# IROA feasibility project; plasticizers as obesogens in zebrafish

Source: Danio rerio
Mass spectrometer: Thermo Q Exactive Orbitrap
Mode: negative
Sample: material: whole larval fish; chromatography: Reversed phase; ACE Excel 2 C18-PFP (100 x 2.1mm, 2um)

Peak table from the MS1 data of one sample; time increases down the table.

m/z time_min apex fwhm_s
143.071 7.32 1.2e5 2
104.954 7.32 4.2e4 62
89.075 7.33 2.0e4 2
178.948 7.34 4.7e4 57
182.921 7.34 1.8e4 4
248.960 7.34 5.2e4 57
89.009 7.34 2.5e4 5
92.025 7.35 7.6e4 6
125.900 7.35 5.0e4 14
232.915 7.35 2.4e4 52
378.919 7.35 2.1e4 26
245.103 7.35 5.5e4 2
178.014 7.36 3.9e4 2
136.863 7.37 1.3e5 5
180.923 7.37 2.4e4 4
123.902 7.38 8.2e4 5
114.936 7.38 4.5e4 5
112.989 7.38 4.0e4 14
116.934 7.38 2.3e4 4
88.966 7.38 2.1e4 5
87.019 7.39 1.8e4 45
352.043 7.39 1.3e5 3
354.041 7.39 4.0e4 2
124.028 7.39 3.3e4 71
170.057 7.39 2.9e4 54
392.096 7.39 2.7e4 2
402.016 7.39 2.1e4 2
430.059 7.39 1.2e5 3
395.094 7.39 1.0e5 2
357.080 7.39 6.7e4 2
492.030 7.39 5.9e4 3
178.036 7.39 3.4e4 2
414.043 7.39 3.2e4 2
293.567 7.39 2.5e4 1
741.115 7.39 2.3e4 1
433.120 7.39 2.0e4 2
234.063 7.40 1.1e5 2
386.095 7.40 8.1e4 2
392.063 7.40 7.0e4 2
673.130 7.40 5.8e4 2
906.248 7.40 3.9e4 1
379.100 7.40 3.0e4 2
207.039 7.40 2.9e4 2
206.067 7.40 2.8e4 1
468.031 7.40 2.5e4 2
414.013 7.40 2.2e4 2
220.046 7.40 2.0e4 1
679.144 7.40 6.7e4 2
180.041 7.40 4.2e4 78
193.073 7.40 2.0e4 25
353.046 7.40 2.0e4 2
95.025 7.41 5.0e4 9
293.077 7.41 2.1e4 2
498.045 7.41 2.0e4 3
420.030 7.41 1.9e4 3
118.041 7.41 1.9e4 33
159.041 7.42 2.2e4 10
92.007 7.44 7.3e4 6
240.928 7.44 3.6e4 14
278.114 7.44 2.0e4 1
199.061 7.44 2.2e4 2
89.010 7.45 2.2e4 15
92.025 7.45 7.5e4 4
112.989 7.45 3.8e4 9
88.966 7.47 2.2e4 6
335.135 7.48 2.3e4 2
91.030 7.48 2.1e4 10
263.113 7.48 1.9e4 3
170.942 7.48 2.3e4 14
123.056 7.48 2.3e4 66
162.839 7.49 2.7e4 13
221.093 7.49 9.2e4 2
217.108 7.49 2.7e4 3
180.923 7.49 2.1e4 9
383.156 7.49 3.1e4 2
242.114 7.49 2.2e4 2
232.915 7.50 2.3e4 14
176.960 7.51 2.8e4 15
164.957 7.52 5.7e4 92
92.025 7.54 7.5e4 5
231.087 7.54 6.3e4 2
208.061 7.54 9.7e4 2
214.082 7.54 7.9e4 2
310.930 7.54 4.9e4 13
316.946 7.54 1.9e4 13
166.924 7.54 4.4e4 14
92.007 7.55 7.4e4 6
169.051 7.55 4.3e4 2
225.038 7.55 2.4e4 2
242.114 7.56 3.6e4 3
324.059 7.57 2.2e4 2
203.056 7.57 2.0e4 3
234.062 7.58 1.4e5 2
293.075 7.58 9.7e4 2
146.939 7.58 9.4e4 82
99.019 7.58 6.8e4 21
360.055 7.58 3.1e4 2
248.960 7.58 6.6e4 14
172.097 7.58 3.8e4 2
222.077 7.58 5.2e4 2
112.989 7.59 3.9e4 4
160.842 7.59 2.8e4 13
245.103 7.59 6.6e4 2
95.025 7.60 4.7e4 8
131.071 7.60 3.1e4 4
263.113 7.61 2.5e4 2
164.927 7.61 1.4e5 14
104.954 7.61 4.3e4 14
190.928 7.62 1.1e5 122
158.979 7.62 7.5e4 80
378.919 7.62 2.4e4 13
92.007 7.62 6.3e4 2
304.914 7.62 5.4e4 14
275.150 7.62 1.9e4 2
180.973 7.63 1.3e5 14
175.959 7.63 7.1e4 81
129.976 7.63 3.5e4 14
197.963 7.63 1.9e4 13
116.025 7.64 2.8e4 51
262.128 7.64 1.9e4 2
342.076 7.64 6.9e4 2
187.061 7.64 4.6e4 2
95.025 7.64 4.4e4 6
291.079 7.64 3.1e4 1
154.062 7.64 2.9e4 28
119.947 7.64 2.8e4 6
326.060 7.64 2.5e4 2
404.047 7.64 2.3e4 1
336.060 7.64 1.3e5 3
231.087 7.64 4.6e4 2
318.079 7.64 3.0e4 2
120.020 7.64 2.4e4 2
294.085 7.64 2.2e4 2
503.177 7.64 2.2e4 1
264.060 7.65 1.3e5 3
242.078 7.65 8.8e4 2
124.051 7.65 6.3e4 94
134.036 7.65 6.2e4 81
97.040 7.65 6.0e4 32
148.051 7.65 4.9e4 77
243.087 7.65 4.3e4 2
497.160 7.65 3.3e4 2
288.121 7.65 3.0e4 1
244.074 7.65 2.8e4 2
215.092 7.65 2.5e4 4
273.083 7.65 2.5e4 2
128.980 7.65 2.3e4 1
129.019 7.65 2.1e4 2
220.939 7.65 1.4e5 4
505.180 7.65 1.4e5 2
252.106 7.65 1.1e5 2
116.035 7.65 9.3e4 101
511.198 7.65 7.1e4 3
213.799 7.65 4.8e4 1
666.284 7.65 4.8e4 1
273.098 7.65 4.5e4 2
194.056 7.65 4.3e4 2
206.410 7.65 4.2e4 2
166.062 7.65 3.5e4 64
672.302 7.65 3.3e4 2
131.998 7.65 2.8e4 1
228.099 7.65 2.6e4 1
157.051 7.65 2.4e4 2
132.057 7.65 2.2e4 10
152.047 7.65 1.3e5 72
410.191 7.65 1.1e5 1
212.112 7.65 9.8e4 2
181.014 7.65 7.4e4 2
312.096 7.65 6.5e4 2
140.047 7.65 6.3e4 79
110.036 7.65 5.4e4 106
117.019 7.65 4.8e4 3
432.173 7.65 4.7e4 2
126.031 7.65 4.7e4 67
163.063 7.65 4.1e4 52
310.107 7.65 3.9e4 3
512.196 7.65 3.9e4 2
293.115 7.65 3.8e4 1
412.203 7.65 3.6e4 1
156.041 7.65 3.1e4 5
169.126 7.65 2.9e4 1
94.980 7.65 2.9e4 3
283.111 7.65 2.8e4 3
442.205 7.66 1.2e5 2
440.191 7.66 1.0e5 2
136.051 7.66 1.0e5 89
132.995 7.66 9.8e4 2
674.299 7.66 9.7e4 1
116.050 7.66 9.3e4 2
271.069 7.66 9.1e4 3
680.317 7.66 8.3e4 2
259.119 7.66 8.1e4 2
252.093 7.66 8.0e4 2
121.040 7.66 4.1e4 61
76.030 7.66 4.0e4 1
332.124 7.66 4.0e4 1
673.303 7.66 3.6e4 2
130.041 7.66 3.4e4 47
131.036 7.66 3.4e4 14
121.052 7.66 3.0e4 14
241.072 7.66 2.9e4 2
179.057 7.66 2.9e4 61
149.047 7.66 2.6e4 61
504.179 7.66 2.5e4 2
270.007 7.66 2.4e4 1
185.057 7.66 2.1e4 1
109.041 7.66 1.4e5 86
688.339 7.66 6.3e4 2
133.014 7.66 5.9e4 2
164.047 7.66 5.4e4 65
427.239 7.66 4.5e4 1
152.099 7.66 3.9e4 2
230.114 7.66 3.3e4 2
236.102 7.66 3.3e4 3
175.062 7.66 3.0e4 11
185.082 7.66 2.9e4 3
698.287 7.66 2.5e4 1
388.067 7.66 2.4e4 2
150.067 7.66 2.2e4 67
459.259 7.66 1.3e5 1
519.216 7.66 9.3e4 3
112.999 7.66 8.3e4 56
214.446 7.66 8.2e4 2
326.096 7.66 6.5e4 3
344.183 7.66 6.5e4 2
213.788 7.66 5.2e4 2
473.222 7.66 5.2e4 1
481.239 7.66 5.0e4 1
312.116 7.66 3.8e4 2
210.973 7.66 3.4e4 1
302.089 7.66 3.2e4 3
139.051 7.66 3.2e4 73
217.072 7.66 2.8e4 2
467.201 7.66 2.4e4 1
284.111 7.66 2.4e4 2
503.170 7.66 2.3e4 1
144.992 7.66 2.0e4 7
518.211 7.66 2.0e4 2
280.107 7.67 7.4e4 1
334.079 7.67 4.6e4 3
417.204 7.67 3.2e4 2
76.030 7.67 3.1e4 1
271.141 7.67 2.5e4 2
215.001 7.67 2.4e4 2
89.075 7.67 2.2e4 1
120.057 7.67 3.6e4 80
360.049 7.67 3.4e4 3
343.074 7.67 2.9e4 3
334.047 7.67 2.7e4 3
299.097 7.68 5.5e4 1
97.004 7.68 5.1e4 4
156.041 7.68 2.3e4 9
189.077 7.68 2.2e4 4
161.046 7.68 1.8e4 14
350.093 7.68 1.2e5 4
127.051 7.68 6.5e4 93
412.064 7.68 5.4e4 3
96.009 7.68 3.9e4 21
242.113 7.68 3.4e4 2
146.966 7.68 2.1e4 3
107.036 7.68 3.6e4 94
245.103 7.69 9.6e4 2
92.025 7.69 6.8e4 9
89.024 7.69 4.6e4 49
329.146 7.69 2.2e4 2
78.958 7.70 1.9e4 49
171.067 7.70 2.8e4 3
170.943 7.71 2.2e4 49
215.056 7.71 1.9e4 4
218.946 7.71 6.4e4 26
84.990 7.72 5.3e4 27
127.040 7.72 4.0e4 3
270.145 7.72 3.3e4 2
262.128 7.72 2.9e4 2
112.989 7.72 4.1e4 4
172.940 7.72 3.1e4 27
138.056 7.72 2.2e4 2
146.961 7.73 1.3e5 50
240.928 7.73 2.7e4 26
92.025 7.73 5.9e4 1
201.077 7.74 5.0e4 2
96.960 7.74 4.6e4 61
92.025 7.77 6.1e4 5
75.008 7.78 3.9e4 30
131.071 7.80 4.4e4 3
218.101 7.82 6.5e4 2
324.117 7.82 2.0e4 2
137.024 7.83 4.6e4 2
203.056 7.84 2.3e4 3
201.077 7.84 5.0e4 3
203.092 7.85 2.8e4 3
164.957 7.86 5.7e4 49
181.048 7.86 4.3e4 2
521.213 7.87 3.8e4 2
227.093 7.87 2.0e4 2
158.082 7.88 7.2e4 2
372.902 7.88 1.8e4 25
146.939 7.90 9.5e4 50
160.842 7.90 3.1e4 25
92.025 7.90 5.1e4 4
169.051 7.90 4.3e4 2
125.061 7.90 4.3e4 2
162.839 7.90 3.4e4 24
230.955 7.90 2.0e4 2
137.024 7.94 1.1e5 3
178.051 7.94 2.2e4 2
192.030 7.94 9.5e4 2
252.107 7.94 6.7e4 2
260.125 7.95 1.3e5 2
171.066 7.95 4.7e4 2
127.077 7.95 6.6e4 2
72.992 7.97 4.9e4 1
92.025 8.00 4.4e4 1
72.992 8.00 5.6e4 9
377.145 8.00 2.2e4 2
421.137 8.00 1.8e4 2
185.027 8.02 4.3e4 2
215.092 8.02 5.0e4 3
99.019 8.02 3.8e4 24
92.025 8.03 4.8e4 2
185.082 8.03 2.5e4 3
233.006 8.03 2.3e4 3
289.129 8.03 1.9e4 3
92.025 8.04 4.0e4 1
227.132 8.05 2.0e4 2
168.145 8.06 6.5e4 2
316.946 8.07 2.4e4 26
139.076 8.07 1.9e4 3
98.024 8.08 4.4e4 16
378.919 8.08 2.7e4 25
112.989 8.09 4.3e4 23
131.071 8.09 3.0e4 7
331.139 8.09 2.2e4 3
243.087 8.09 2.0e4 2
92.025 8.10 4.6e4 3
280.967 8.11 3.7e4 3
348.953 8.11 2.5e4 2
127.076 8.12 9.6e4 2
92.025 8.12 4.7e4 3
239.054 8.12 3.8e4 2
171.066 8.12 8.2e4 2
354.076 8.12 5.2e4 2
203.092 8.12 3.7e4 3
227.115 8.12 2.6e4 2
356.077 8.13 1.4e5 2
121.030 8.13 1.2e5 4
217.095 8.13 7.9e4 2
293.103 8.13 6.9e4 2
284.079 8.13 6.8e4 2
348.058 8.13 6.6e4 2
254.078 8.13 4.0e4 2
437.210 8.13 3.7e4 2
119.947 8.13 3.7e4 9
467.210 8.13 3.0e4 2
475.229 8.13 3.0e4 2
276.060 8.13 2.5e4 2
529.181 8.13 2.3e4 2
416.048 8.13 2.3e4 2
311.097 8.13 2.1e4 2
430.080 8.13 2.0e4 3
227.093 8.13 1.8e4 3
362.095 8.13 1.1e5 2
272.124 8.13 1.0e5 2
262.096 8.13 1.0e5 2
424.066 8.13 5.5e4 2
181.126 8.13 4.6e4 2
264.107 8.13 4.4e4 2
124.077 8.13 3.9e4 2
452.244 8.13 3.1e4 2
283.068 8.13 2.7e4 2
264.094 8.13 2.7e4 2
535.196 8.13 2.4e4 2
372.050 8.13 2.3e4 2
224.113 8.13 2.2e4 2
255.087 8.14 6.1e4 2
72.992 8.14 4.4e4 6
93.007 8.14 3.1e4 16
169.051 8.14 2.1e4 2
248.960 8.15 7.9e4 49
129.976 8.15 5.0e4 49
197.963 8.15 2.5e4 49
213.964 8.16 3.0e4 2
254.114 8.18 6.5e4 2
466.182 8.18 2.4e4 2
246.096 8.19 3.3e4 2
331.139 8.19 2.0e4 3
233.006 8.19 3.9e4 3
226.928 8.19 2.0e4 21
185.082 8.21 3.5e4 3
289.129 8.21 3.4e4 3
190.991 8.21 1.3e5 3
215.092 8.22 8.3e4 2
273.098 8.22 2.4e4 3
92.025 8.23 4.0e4 5
372.902 8.23 2.0e4 21
168.145 8.23 9.7e4 3
145.087 8.25 3.3e4 2
229.107 8.26 4.1e4 3
194.113 8.26 2.5e4 2
188.093 8.26 2.3e4 2
